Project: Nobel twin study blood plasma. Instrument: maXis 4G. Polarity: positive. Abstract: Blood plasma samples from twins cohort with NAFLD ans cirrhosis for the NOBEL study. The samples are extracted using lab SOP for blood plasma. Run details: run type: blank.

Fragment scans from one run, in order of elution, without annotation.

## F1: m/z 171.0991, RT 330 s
100.990 8
107.088 12
128.017 7
128.951 5
128.985 3
143.083 6
149.059 6
149.929 6
150.016 6
171.099 100

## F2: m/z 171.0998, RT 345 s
84.082 15
87.953 10
88.903 9
111.079 15
111.978 15
125.098 16
128.989 11
131.928 11
142.046 21
146.978 9
148.981 12
154.118 13
156.060 16
156.970 15
165.014 13
171.100 100

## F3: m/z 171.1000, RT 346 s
79.056 11
84.956 11
85.023 7
88.959 12
100.987 6
110.975 16
112.089 11
113.097 14
117.956 9
125.097 10
128.991 15
130.010 13
131.923 17
133.052 14
139.035 16
150.060 17
152.083 8
152.999 12
153.087 16
159.074 15
167.943 16
171.100 100

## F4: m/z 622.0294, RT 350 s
174.110 3
174.911 3
186.965 4
189.973 4
191.083 3
212.928 4
227.927 4
232.920 4
245.934 5
267.941 4
287.951 4
290.006 4
292.932 5
307.950 3
331.920 3
331.951 3
351.955 5
393.978 4
413.973 5
468.866 3
475.981 3
477.977 7
519.039 5
537.023 3
540.010 11
558.015 9
594.997 3
622.028 100

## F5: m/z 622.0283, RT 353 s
98.987 2
183.980 2
186.962 4
197.051 3
227.927 4
229.918 2
238.977 3
245.932 4
246.920 2
267.941 7
274.180 2
289.941 2
290.872 2
312.945 2
331.951 2
393.960 4
413.979 3
416.775 2
463.137 2
465.051 3
532.414 2
540.003 11
541.008 6
558.023 3
598.745 3
608.991 2
615.706 4
622.028 100

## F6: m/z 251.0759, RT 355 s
82.064 21
83.073 100
84.082 20
84.960 4
87.979 6
103.008 6
111.117 7
121.103 15
125.121 12
127.982 8
130.998 6
133.064 5
134.962 5
138.101 7
138.124 31
149.025 6
151.005 5
157.096 6
160.994 7
190.851 6
193.141 8
202.123 8
202.968 7
210.856 5
212.007 5
219.042 8
221.990 7
229.127 7

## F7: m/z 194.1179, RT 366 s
99.043 26
107.050 12
110.975 12
116.995 16
118.029 13
123.080 5
134.894 22
134.967 15
135.041 20
136.047 19
137.071 15
137.095 21
152.076 34
165.115 18
171.964 17
175.034 12
175.111 17
175.149 21
176.031 13
177.129 11
194.120 100

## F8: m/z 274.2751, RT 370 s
81.072 7
88.077 5
99.047 5
102.091 5
125.094 7
140.992 8
144.004 7
163.111 4
184.861 6
195.025 8
207.038 6
230.254 6
233.972 4
235.172 5
236.964 6
238.973 4
239.933 6
251.117 8
254.248 12
256.260 5
257.100 6
272.259 7
274.277 100

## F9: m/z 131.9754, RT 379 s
86.096 100
115.966 6
121.970 8
131.977 11

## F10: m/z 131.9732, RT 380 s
80.931 9
86.095 100
87.102 15
88.007 8
90.943 5
108.011 17
113.964 32
114.962 9
122.017 7
123.016 9

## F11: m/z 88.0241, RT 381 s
77.997 100
81.940 40

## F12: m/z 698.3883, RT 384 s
83.022 7
86.092 8
102.089 44
119.133 7
128.108 7
139.070 10
174.039 7
184.071 43
192.846 8
255.231 9
278.851 7
286.912 7
334.982 7
335.214 8
336.940 8
353.225 8
440.066 8
456.896 7
472.900 8
516.928 7
546.845 8
556.953 7
628.547 8
638.953 8
643.996 7
656.973 13
677.972 7
698.386 100

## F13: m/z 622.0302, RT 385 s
187.942 2
223.095 3
225.927 6
227.929 6
243.941 6
245.948 3
246.921 4
247.934 4
252.929 3
269.936 4
279.002 4
332.994 2
346.880 2
349.963 3
351.962 7
371.242 3
377.188 3
397.200 2
413.979 3
415.225 3
455.982 3
462.984 3
468.878 3
498.024 4
516.934 3
540.005 14
558.006 4
622.031 100

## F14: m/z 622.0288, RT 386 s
100.077 2
125.990 3
147.955 2
185.952 2
204.968 2
208.964 3
210.084 2
227.925 4
245.936 2
246.923 2
285.954 2
288.937 2
289.952 3
329.954 2
331.954 2
332.956 2
393.968 2
396.191 2
407.974 2
415.975 3
433.965 2
469.153 2
479.010 2
479.786 2
540.001 11
558.024 2
574.261 2
622.030 100

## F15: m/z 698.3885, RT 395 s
80.950 14
81.070 17
151.016 13
184.075 100
187.010 13
209.030 13
250.145 17
261.137 15
285.091 20
293.138 15
314.129 13
322.048 14
354.813 14
365.200 13
385.041 19
459.257 17
462.778 17
489.425 14
498.271 21
500.884 13
511.169 14
584.495 17
594.051 17
612.489 14
629.195 15
652.370 13
661.650 15
698.392 27

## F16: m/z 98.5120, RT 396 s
87.004 100
96.009 60

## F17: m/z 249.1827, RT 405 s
107.085 7
130.883 9
135.060 8
135.080 6
160.991 8
163.029 7
177.011 14
178.059 11
192.982 11
205.160 11
207.089 9
214.076 14
246.240 7
249.183 100

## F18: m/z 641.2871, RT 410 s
119.085 35
120.092 3
124.992 5
143.000 3
166.038 15
175.044 13
178.056 4
185.013 6
233.074 22
242.079 12
254.096 4
300.110 24
355.108 3
367.148 46
367.651 19
368.157 3
369.141 3
391.103 3
407.106 3
434.185 100
434.687 55
435.188 16
435.690 5
437.184 6
438.194 5
453.166 3
471.180 3
490.189 2

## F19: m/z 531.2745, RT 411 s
83.046 3
107.084 4
111.043 4
116.066 3
118.089 6
119.086 100
120.089 15
133.065 20
135.082 3
136.085 3
157.100 2
263.127 14
397.202 5
411.188 4
415.213 4
417.216 2
437.196 3
531.277 13

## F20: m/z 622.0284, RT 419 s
80.946 2
83.022 2
124.000 2
129.103 2
161.136 2
206.086 3
212.917 4
225.931 2
229.924 5
243.938 2
269.935 4
291.941 2
304.837 3
316.986 2
327.190 2
340.935 2
351.966 2
353.212 3
393.964 2
411.918 2
422.853 2
437.194 7
477.996 6
479.835 2
488.743 4
540.009 10
558.022 3
622.030 100

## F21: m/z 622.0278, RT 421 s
82.945 2
135.006 2
167.937 2
218.881 2
227.933 2
250.101 2
255.045 2
267.938 3
281.925 2
285.949 3
287.947 4
289.948 2
290.926 3
331.953 5
362.296 3
413.977 3
439.141 2
455.993 2
457.990 4
475.992 3
478.992 3
536.722 2
540.004 11
558.009 3
559.030 2
569.451 2
600.059 2
622.028 100

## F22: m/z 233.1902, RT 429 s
83.021 13
83.090 20
84.960 15
98.985 6
110.013 13
115.958 12
125.985 11
133.966 18
143.084 15
149.933 9
152.974 13
157.069 15
165.055 11
168.943 12
172.087 15
174.994 15
190.963 11
193.006 14
197.137 18
217.154 32
218.156 7
230.861 9
233.190 100

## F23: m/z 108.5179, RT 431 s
77.998 29
87.004 100
90.902 18
95.014 34
96.010 36
96.035 18
98.022 19
99.008 17
99.947 11

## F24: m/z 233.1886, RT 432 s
101.981 78
116.058 29
125.985 51
126.927 45
130.063 65
154.023 100
173.156 58
181.038 73
184.120 33
192.050 67
192.998 67
194.982 58
201.025 20
202.144 91
202.879 80
210.960 85
217.158 65
218.155 29

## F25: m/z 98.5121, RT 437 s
87.003 55
88.009 28
96.009 100

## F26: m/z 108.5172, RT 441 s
77.997 39
82.997 25
87.002 100
90.950 27
94.994 36
96.010 91
105.015 30

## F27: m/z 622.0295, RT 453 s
195.103 4
206.976 4
207.965 4
219.988 4
229.916 5
235.011 6
243.936 4
245.938 8
265.106 4
269.940 4
274.939 5
288.933 6
291.937 4
293.073 5
322.933 4
331.953 6
361.089 4
378.911 5
387.235 5
413.968 5
455.991 6
475.995 5
477.992 8
529.222 4
540.011 13
541.003 4
558.019 9
622.025 100

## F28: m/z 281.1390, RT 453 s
97.100 53
104.108 42
121.019 46
125.000 44
133.064 83
134.065 19
136.081 35
149.025 39
167.043 35
168.157 38
175.026 35
179.134 64
180.956 100
183.860 34
184.075 39
188.112 50
199.992 49
204.043 38
217.000 30
223.204 41
240.090 30
244.030 25
244.979 33
252.035 39
257.824 35
261.088 20
267.090 27
275.017 23

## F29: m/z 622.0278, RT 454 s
125.001 4
162.961 7
184.073 5
244.943 5
245.932 16
245.984 4
246.917 4
247.935 8
267.947 5
289.938 9
292.927 4
305.245 4
329.960 7
332.925 5
336.060 5
337.096 5
351.959 4
353.964 5
356.950 4
369.240 5
371.966 4
413.972 4
437.196 6
475.996 4
539.994 5
540.026 5
540.967 5
622.028 100

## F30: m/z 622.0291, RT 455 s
109.092 4
125.990 4
180.903 4
190.975 4
225.926 7
232.987 4
246.917 4
267.914 5
291.910 5
311.948 6
328.942 5
331.945 5
349.966 4
360.116 4
363.311 5
370.958 5
393.972 13
398.976 6
413.998 4
415.962 4
455.967 4
465.004 6
471.133 6
477.985 6
482.285 6
540.005 12
619.278 4
622.029 100
